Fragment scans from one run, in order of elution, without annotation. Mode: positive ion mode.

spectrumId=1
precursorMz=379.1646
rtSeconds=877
# m/z	intensité
379.1648	100
377.2077	26
359.1886	17
351.1685	9
345.1694	9
342.1875	11
310.1602	8
288.1181	11
262.1128	12
261.1295	37
144.0496	9
115.0572	10
107.0542	12
98.0551	16
95.0850	11
94.0622	8
92.0550	13
91.0477	34

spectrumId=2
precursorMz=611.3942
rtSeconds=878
# m/z	intensité
609.2822	100
597.4623	49
594.1393	46
561.1353	60
426.1813	41
413.2983	57
412.3076	48
369.1516	40
367.1575	45
366.1246	37
333.0829	44
330.0797	47
325.1572	36
314.0839	38
296.1330	49
284.1265	71
278.1152	40
130.0671	62

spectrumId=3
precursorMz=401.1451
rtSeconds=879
# m/z	intensité
399.4919	13
399.3484	100
399.1408	30
398.3427	11
383.0884	12
382.2015	11
371.1155	12
367.2220	12
367.1388	14
302.1734	11
297.0897	11
288.1015	12
285.1168	14
273.1781	11
259.0840	12
256.0983	11
98.0875	38
97.0705	10

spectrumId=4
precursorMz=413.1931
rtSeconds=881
# m/z	intensité
413.1889	12
411.2870	13
411.1521	12
397.2802	8
369.1366	14
353.1469	7
341.1760	9
313.1311	8
298.1304	10
297.1433	19
296.1379	76
295.1977	10
288.1139	8
130.0628	100
105.0686	22
103.0571	18
102.0440	8
98.0958	13

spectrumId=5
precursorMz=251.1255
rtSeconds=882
# m/z	intensité
234.1165	20
233.1096	9
218.0803	8
150.0589	5
146.0554	6
134.0575	5
130.0598	11
119.0619	4
118.0547	5
117.0513	5
116.0423	8
110.0849	6
105.0653	7
104.0503	7
103.0487	11
92.0542	8
91.0508	100
90.0448	8

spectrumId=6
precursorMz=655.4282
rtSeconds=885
# m/z	intensité
653.3224	95
652.2988	45
641.2736	45
566.1381	39
504.2017	41
467.2058	48
455.2466	36
446.2321	43
378.1908	43
377.2158	37
373.1430	59
371.2097	37
366.1744	43
329.1797	100
328.1889	36
320.0498	45
289.0875	38
287.1226	45

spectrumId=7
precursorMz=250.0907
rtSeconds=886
# m/z	intensité
233.1088	7
204.0769	6
203.0896	8
178.0806	22
169.0652	7
153.0616	11
146.0678	6
130.0472	7
129.0417	62
128.0485	100
119.0418	11
117.0586	8
116.0628	5
104.0469	11
103.0498	22
102.0408	17
101.0328	16
91.0481	21

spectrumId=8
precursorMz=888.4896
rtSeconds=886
# m/z	intensité
873.3575	32
855.4422	30
723.3961	34
673.2560	35
604.2142	31
552.2911	36
550.2762	38
547.3127	34
495.7222	29
464.1796	39
446.2537	100
414.2710	34
380.1845	34
368.1878	48
345.2314	34
344.1892	44
286.1026	34
253.1986	30

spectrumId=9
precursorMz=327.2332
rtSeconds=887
# m/z	intensité
325.1555	33
312.3448	25
298.1505	56
293.1894	30
275.2017	100
271.0987	33
264.1076	27
255.2006	29
130.0707	36
122.0614	35
118.0629	39
117.0620	32
107.0755	52
105.0690	34
103.0671	31
98.0534	29
93.0675	36
91.0498	40

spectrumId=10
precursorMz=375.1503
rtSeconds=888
# m/z	intensité
375.1501	100
373.2298	9
359.2116	5
359.1214	8
358.2916	10
357.1340	39
356.0849	38
347.1398	7
338.0732	9
331.1234	7
330.1251	12
317.0971	5
307.1844	7
295.1205	6
268.2806	4
264.7350	5
143.0737	7
105.0378	6

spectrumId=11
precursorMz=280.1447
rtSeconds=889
# m/z	intensité
280.1422	100
278.2224	2
278.1128	17
160.0742	2
150.0981	2
149.0242	4
147.0544	2
146.0711	3
135.0126	2
129.1174	2
129.0653	2
128.0583	5
127.0502	2
126.0407	2
115.0524	2
109.1012	2
106.0332	2
91.0505	39

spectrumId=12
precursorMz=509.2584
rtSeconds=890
# m/z	intensité
507.2942	39
491.2393	33
411.1637	23
392.1516	23
377.1640	23
374.1359	26
359.1465	43
340.1418	23
339.2865	24
339.1429	23
302.1002	28
297.0921	23
289.1188	25
281.1456	67
280.1413	100
146.0642	23
136.0547	22
91.0497	28

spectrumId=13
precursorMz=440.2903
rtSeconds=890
# m/z	intensité
438.2719	5
438.1481	4
424.2722	6
423.2594	5
422.2676	41
394.2679	11
363.2518	7
348.1456	5
346.2379	5
345.2421	32
343.1933	4
328.2289	22
327.2334	100
280.1290	4
159.1234	4
145.1023	4
119.0813	6
105.0710	9

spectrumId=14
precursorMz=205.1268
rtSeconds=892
# m/z	intensité
163.0979	19
159.1136	77
132.0569	30
129.0668	100
128.0610	60
121.0632	28
119.1087	20
119.0562	16
117.0842	19
115.0547	83
111.0789	19
109.0582	41
105.0676	76
104.0551	16
103.0502	25
95.0387	25
93.0422	16
91.0447	32

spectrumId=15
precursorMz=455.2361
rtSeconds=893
# m/z	intensité
453.2579	100
438.1561	41
437.1912	44
436.2826	31
419.2445	35
396.2043	31
385.1865	34
373.0513	33
358.1573	30
348.1154	41
326.1903	33
317.0945	39
313.9679	31
311.1375	44
296.1220	38
283.1049	33
259.0867	30
106.0645	30

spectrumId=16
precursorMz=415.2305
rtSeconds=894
# m/z	intensité
413.3145	100
413.1474	54
399.1401	42
396.3085	60
371.1365	75
361.2324	50
356.1434	44
350.1793	40
327.0938	44
294.1229	87
283.2280	45
279.0710	41
277.1239	50
120.0523	46
117.0695	38
115.0541	62
100.0785	41
98.0913	95

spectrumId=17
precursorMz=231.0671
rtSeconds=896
# m/z	intensité
145.0409	4
144.0435	66
134.0564	8
130.0675	3
121.0591	2
120.0410	3
117.0491	6
116.0480	100
115.0534	5
105.0578	2
103.0489	2
92.0434	2
90.0437	2
89.0354	15
88.0147	12

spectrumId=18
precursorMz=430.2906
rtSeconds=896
# m/z	intensité
428.3073	79
415.2253	45
413.2527	63
412.2842	72
411.2827	35
402.2885	47
394.2557	34
303.2245	80
302.1383	34
299.2093	33
295.1288	32
292.0719	36
286.2022	100
285.2096	64
285.0872	42
164.0918	30
121.0741	32
120.0785	33

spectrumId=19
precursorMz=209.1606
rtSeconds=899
# m/z	intensité
169.0611	7
141.1001	7
141.0554	6
140.0485	7
134.0564	7
131.0775	8
126.0440	8
121.1112	6
119.0695	9
115.0535	100
114.0933	9
114.0500	9
113.0447	8
109.0593	20
108.0524	7
107.0407	6
98.0593	12
94.0255	7

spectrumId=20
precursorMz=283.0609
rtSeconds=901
# m/z	intensité
281.1885	51
270.0985	20
267.1201	26
266.0996	23
265.1432	80
160.1958	14
130.0641	23
129.0652	46
128.0591	35
125.0008	22
118.0606	24
115.0541	100
114.9783	13
111.0205	28
109.1109	21
107.0843	29
105.0816	29
93.0682	34

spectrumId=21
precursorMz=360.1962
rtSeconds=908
# m/z	intensité
360.1938	100
358.1817	6
343.1766	3
341.1551	3
324.1235	3
317.1657	3
302.1169	4
299.1929	3
297.2105	3
291.2029	2
290.1072	3
289.1066	15
288.1001	41
287.0835	3
258.1229	3
158.0534	2
145.0755	3
105.0468	3

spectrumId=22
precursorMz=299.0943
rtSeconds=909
# m/z	intensité
299.0937	10
282.1250	17
271.0933	33
270.0703	11
269.0859	17
254.0610	14
181.0494	13
152.0779	11
135.0488	12
129.0639	11
123.0400	12
115.0538	21
110.0218	11
109.0359	16
107.0496	63
105.0307	51
104.0540	18
103.0513	100

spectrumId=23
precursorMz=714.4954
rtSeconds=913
# m/z	intensité
714.4920	100
712.4068	1
712.2893	1
576.5109	1
514.2293	1
462.2639	1
455.2171	1
443.1628	1
433.1500	1
421.2070	1
419.1760	1
413.1459	1
411.1986	1
394.3026	1
351.2155	1
344.1394	2
325.1584	2
98.0944	1

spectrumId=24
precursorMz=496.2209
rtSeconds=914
# m/z	intensité
494.2823	5
440.3565	4
435.2722	4
366.2492	6
365.2452	5
336.1089	5
326.1019	4
312.1246	4
309.1472	6
308.1387	64
288.1045	6
282.2203	4
281.1440	12
280.1431	100
279.1396	11
147.0898	5
130.0637	10
114.0668	5

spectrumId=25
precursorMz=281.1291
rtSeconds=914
# m/z	intensité
279.2023	9
279.0844	12
264.0984	5
263.1042	9
262.0940	6
252.0714	7
197.1102	5
155.0750	7
148.9699	5
131.0577	7
130.0629	13
120.0448	8
108.0783	7
105.0595	12
103.0593	7
95.0827	5
92.0522	7
91.0484	100

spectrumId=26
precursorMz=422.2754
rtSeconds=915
# m/z	intensité
420.2412	11
420.1254	27
403.1456	13
396.2619	11
395.2782	18
394.2721	100
389.2701	14
387.2537	39
386.2106	11
385.2442	21
371.2382	24
370.2418	16
369.2387	52
367.2311	19
353.2449	15
351.2351	11
349.2173	14
302.1062	15

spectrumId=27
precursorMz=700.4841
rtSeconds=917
# m/z	intensité
698.3301	100
683.4315	56
683.3115	68
583.1110	55
536.2209	45
503.2131	61
425.2620	58
423.2950	50
422.1236	65
419.2124	70
409.1907	45
389.1321	50
376.1766	46
359.1719	65
358.1237	52
309.1773	72
131.0406	45
98.0943	56

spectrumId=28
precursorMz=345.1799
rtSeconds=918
# m/z	intensité
343.2238	47
327.1335	73
319.1127	46
315.1072	36
311.2250	64
310.1460	36
309.1590	48
297.1410	38
296.1805	54
293.2064	73
133.0471	37
131.0329	42
129.0822	39
122.0904	47
110.0879	41
106.0540	39
94.0618	50
91.0518	100

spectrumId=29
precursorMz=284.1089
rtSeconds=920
# m/z	intensité
281.1993	5
273.1354	5
269.1443	6
264.1644	9
249.0780	5
238.0974	9
167.0625	34
166.0500	8
158.1223	5
158.0198	4
149.0908	5
141.0552	10
140.0488	100
132.0654	5
117.0715	6
115.0468	8
113.0366	24
103.0489	8

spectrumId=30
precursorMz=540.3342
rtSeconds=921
# m/z	intensité
538.3041	61
525.2289	40
524.3370	33
522.2953	30
506.3449	33
505.3105	81
504.3161	87
458.3301	37
409.2319	34
330.1122	59
299.1141	33
298.1325	29
297.1509	36
296.1209	100
295.1627	40
293.1349	37
284.0930	30
107.0836	35

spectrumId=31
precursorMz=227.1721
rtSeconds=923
# m/z	intensité
142.0622	15
127.0695	13
123.0783	14
121.0882	30
119.0808	23
117.0688	13
111.0365	14
110.1195	14
109.1025	89
108.1085	17
107.0841	97
105.0711	70
103.0487	41
99.0404	26
97.0615	21
95.0809	100
93.0639	47
91.0479	33

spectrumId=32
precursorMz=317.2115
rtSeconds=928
# m/z	intensité
315.0930	6
306.0966	5
302.1830	7
301.1927	100
298.2690	6
286.1574	7
272.0713	5
271.0992	5
270.1459	5
269.1664	18
257.0849	5
141.1120	5
130.0631	8
128.0517	7
121.0998	4
119.0736	5
117.0568	5
105.0329	5

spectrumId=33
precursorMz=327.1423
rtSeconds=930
# m/z	intensité
325.2165	25
311.0791	24
310.1576	20
309.3075	17
309.1332	58
293.2119	19
285.0970	23
281.1533	20
280.1415	100
275.2082	45
269.1235	22
262.1141	19
145.0634	17
140.0585	18
119.0815	20
107.0552	21
105.0652	33
96.0694	18

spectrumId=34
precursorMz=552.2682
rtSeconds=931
# m/z	intensité
550.2341	34
549.2581	36
431.2040	42
410.2010	24
363.1691	50
346.1587	39
345.1492	100
338.1319	23
327.1502	35
315.1218	22
308.1453	25
287.1567	20
286.1121	27
278.1202	21
277.1288	27
270.1083	22
259.1166	21
155.0681	29

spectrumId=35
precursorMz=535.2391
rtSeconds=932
# m/z	intensité
533.2352	100
519.2651	33
517.2863	28
516.2160	28
502.2740	41
476.2977	22
435.2825	25
399.1835	27
391.2200	22
346.1472	24
325.1155	23
319.0748	23
305.0107	26
275.0946	23
261.1314	39
155.0485	21
111.0678	34
105.0661	22

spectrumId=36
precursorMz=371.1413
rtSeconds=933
# m/z	intensité
371.1446	100
369.1956	12
354.1248	21
353.1221	51
336.1169	11
335.1169	23
324.1256	10
320.1015	14
317.2119	14
315.2239	13
309.0999	10
308.1053	9
307.1172	10
306.1016	11
305.1106	10
292.1007	10
280.1025	8
279.0860	16

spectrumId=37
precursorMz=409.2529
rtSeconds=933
# m/z	intensité
393.2050	62
392.1295	48
389.2489	100
379.1184	37
373.2401	36
357.2766	50
324.1851	99
323.1882	36
319.1121	44
299.0609	34
277.0725	34
270.0868	33
261.0970	34
131.0509	45
112.0699	36
110.0588	83
107.0741	50
105.0868	37

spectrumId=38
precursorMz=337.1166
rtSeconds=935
# m/z	intensité
335.1976	35
334.2172	15
318.2543	12
310.2096	14
307.0695	34
305.0935	12
304.2253	15
303.1512	14
290.1101	29
277.1016	14
265.1472	12
144.0474	72
128.0452	24
119.0732	12
117.0698	12
116.0477	100
115.0587	15
105.0387	15

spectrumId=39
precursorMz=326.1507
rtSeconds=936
# m/z	intensité
326.1519	66
324.1024	15
310.1351	19
299.2430	13
296.1427	13
289.1705	15
281.1470	41
280.1400	100
279.1817	15
277.1330	15
275.1981	22
262.1223	27
140.0524	16
123.0473	15
121.0884	13
117.0708	27
105.0641	15
93.0722	21

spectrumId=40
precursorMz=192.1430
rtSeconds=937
# m/z	intensité
121.0525	3
120.0548	17
119.0495	100
118.0628	12
116.0521	3
115.0644	2
114.0887	5
106.0711	7
105.8926	3
105.0661	8
102.0405	3
101.0697	7
96.0963	4
92.0506	15
91.0493	64

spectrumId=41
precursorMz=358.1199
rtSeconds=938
# m/z	intensité
356.2025	3
342.1046	5
341.1096	32
340.1088	100
338.1711	5
323.1807	3
312.1007	3
297.1546	4
291.1530	4
276.0687	3
261.0807	4
130.0596	5
116.0471	6
115.0051	3
107.0821	4
105.0687	7
95.0818	5
91.0518	4

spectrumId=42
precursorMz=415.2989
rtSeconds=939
# m/z	intensité
415.2948	100
413.2583	3
397.2959	4
396.0933	2
386.1005	2
371.1362	3
361.3040	3
326.2044	3
308.1261	2
303.1049	3
297.0553	3
293.1083	3
252.0843	4
170.1952	2
147.0953	8
132.0645	4
120.0737	3
107.0873	3

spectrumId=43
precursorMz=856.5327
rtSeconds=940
# m/z	intensité
841.5020	59
840.4984	86
613.4088	74
557.3091	72
499.2042	64
458.2334	83
440.1925	68
424.1854	58
405.1676	62
395.1280	63
387.2390	93
383.2561	88
346.2026	67
341.2090	100
337.1067	59
284.2122	78
143.1150	57
112.0195	61

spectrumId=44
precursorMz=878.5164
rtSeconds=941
# m/z	intensité
796.2680	69
744.3127	72
669.0413	71
667.2584	66
633.4083	75
543.1721	100
524.2454	66
509.1680	74
485.0756	71
473.1289	69
456.1306	95
417.0631	97
396.0865	66
382.1931	69
375.1398	71
323.1742	80
322.2117	71
273.1111	64

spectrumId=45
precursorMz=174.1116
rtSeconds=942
# m/z	intensité
128.0558	16
115.0532	45
104.0499	92
102.0418	100

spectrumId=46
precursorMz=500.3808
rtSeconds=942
# m/z	intensité
498.2795	100
474.4732	42
437.2399	38
365.1148	39
358.1583	40
353.2318	37
345.1289	46
335.1442	43
325.1547	45
301.0726	37
293.1170	48
288.1376	34
275.1143	40
273.1193	35
267.1695	34
130.0665	41
117.0883	80
100.1035	37

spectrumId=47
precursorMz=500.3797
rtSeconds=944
# m/z	intensité
498.2385	94
484.3345	60
483.3544	100
392.2608	35
381.0551	36
377.1540	37
360.1724	42
337.1735	49
329.1008	31
323.1431	35
321.1559	36
315.1856	35
293.1504	41
291.2141	57
287.1318	40
147.0916	42
130.0586	38
117.0936	61

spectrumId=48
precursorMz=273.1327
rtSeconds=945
# m/z	intensité
271.2030	58
255.1682	68
254.0896	73
227.2390	48
143.0844	52
132.0683	81
130.0626	68
126.0459	63
123.0510	68
117.0556	53
115.0605	71
111.0649	73
108.0586	56
105.0380	100
100.0756	53
97.0088	40
96.0081	90
93.0755	87

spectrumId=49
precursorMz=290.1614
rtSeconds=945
# m/z	intensité
288.2841	100
288.1165	15
275.1988	17
275.1181	14
274.1631	20
273.1266	33
258.1608	16
158.0613	16
137.0403	13
133.0498	16
120.0660	12
116.0431	17
109.0288	20
108.9579	11
107.0778	14
106.0805	14
92.0188	13
91.0568	29

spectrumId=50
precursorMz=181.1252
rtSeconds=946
# m/z	intensité
163.1041	27
138.0712	43
135.1110	43
133.0698	31
129.0901	25
126.1084	11
122.1269	21
122.0601	38
121.0617	22
111.0367	30
110.0009	12
109.0947	27
107.0845	64
105.0733	42
103.1373	19
103.0489	100
96.0358	62
91.0473	40

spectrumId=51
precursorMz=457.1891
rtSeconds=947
# m/z	intensité
455.3273	5
455.2098	7
455.0504	5
439.2430	7
438.2404	4
437.1724	5
424.3127	5
385.2159	4
363.2579	6
351.1124	4
342.1292	24
317.0977	4
315.1243	18
314.1279	100
314.0052	5
313.1811	4
302.1244	4
277.1571	4

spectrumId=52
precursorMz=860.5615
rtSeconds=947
# m/z	intensité
627.2247	96
610.2020	91
538.4791	100
535.2979	75
493.2253	95
485.1759	100
472.1446	71
465.2331	70
432.1159	79
429.1765	80
423.1970	79
412.1746	73
401.2132	93
352.1012	91
323.2106	84
317.9605	80
296.1202	73
207.8773	75

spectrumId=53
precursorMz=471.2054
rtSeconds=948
# m/z	intensité
469.2905	6
455.3391	6
453.2168	7
452.2895	8
452.1711	5
451.1970	5
438.2669	7
374.1608	6
357.1347	5
343.1538	5
341.1225	6
335.0422	6
330.1342	9
329.1418	19
328.1391	100
294.1832	6
266.1434	6
105.0699	7

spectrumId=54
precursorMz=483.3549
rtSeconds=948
# m/z	intensité
481.2302	100
464.2591	48
463.2530	68
437.1488	50
435.1750	54
421.2428	58
404.2975	43
369.1866	69
350.1774	50
347.1405	50
317.1110	64
306.2281	46
304.1303	64
299.0586	43
296.2178	46
287.0714	67
280.1412	62
121.0632	65

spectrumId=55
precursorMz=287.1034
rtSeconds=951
# m/z	intensité
272.0897	12
271.0779	14
267.0693	8
253.0745	16
242.0878	10
182.0725	10
142.0970	7
120.0773	100
113.0399	12
112.0355	22
110.0939	9
109.0951	19
107.0626	8
105.0629	12
103.0530	55
99.0759	11
97.0902	10
91.0544	28

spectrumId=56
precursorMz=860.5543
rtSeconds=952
# m/z	intensité
608.1944	71
607.5479	65
589.2285	68
581.2205	63
568.2725	71
474.2431	60
472.2402	56
463.1783	56
459.2195	69
450.0766	59
445.1202	66
421.1770	60
395.3253	62
373.1343	84
337.2444	59
307.1214	57
302.1903	62
284.1351	100

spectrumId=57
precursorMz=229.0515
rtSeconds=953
# m/z	intensité
145.0522	5
144.0441	64
134.0574	5
129.9909	4
121.0410	2
117.0514	8
116.0477	100
115.0699	4
109.0957	3
95.0829	2
90.0349	3
89.0329	22
86.0013	8

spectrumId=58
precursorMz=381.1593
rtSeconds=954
# m/z	intensité
381.1624	100
379.2187	17
378.2142	15
371.2627	10
365.1471	23
364.2401	10
347.2207	19
322.1316	21
321.1299	10
312.0589	11
311.1153	10
302.1894	16
273.1051	9
231.1898	9
159.0656	13
158.0601	31
130.0607	33
105.0315	40

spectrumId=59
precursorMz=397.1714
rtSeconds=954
# m/z	intensité
397.1681	90
395.3074	100
395.1675	30
378.2365	15
373.0274	14
367.1462	16
361.2214	24
351.1212	15
349.1308	20
323.1103	14
285.1458	18
266.0728	32
156.0838	15
144.0837	17
121.0208	15
116.0449	14
109.0669	14
98.1036	18

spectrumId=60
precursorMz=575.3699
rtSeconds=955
# m/z	intensité
575.3640	100
573.2675	11
572.3625	7
558.1995	8
543.2281	7
524.2563	6
520.2859	6
453.1469	5
444.3223	10
443.3271	53
366.1968	6
350.2167	6
335.1523	7
333.1947	11
331.0567	6
318.1191	7
293.1225	21
147.0922	9

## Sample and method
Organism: Bacteria (unidentified marine isolate)
MS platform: micrOTOF-Q II
Preparation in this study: Cultures in A1 liquid medium extracted with ethyl acetate; reverse phase C18 LC-MS on micrOTOF-Q II, electrospray positive mode.
Medium: A1 liquid medium
Insecticidal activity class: C
Material: bacterial culture extract
Extract: ethyl acetate
Method: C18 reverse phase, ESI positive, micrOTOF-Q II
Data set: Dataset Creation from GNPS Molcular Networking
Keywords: Marine, Bacteria
Repository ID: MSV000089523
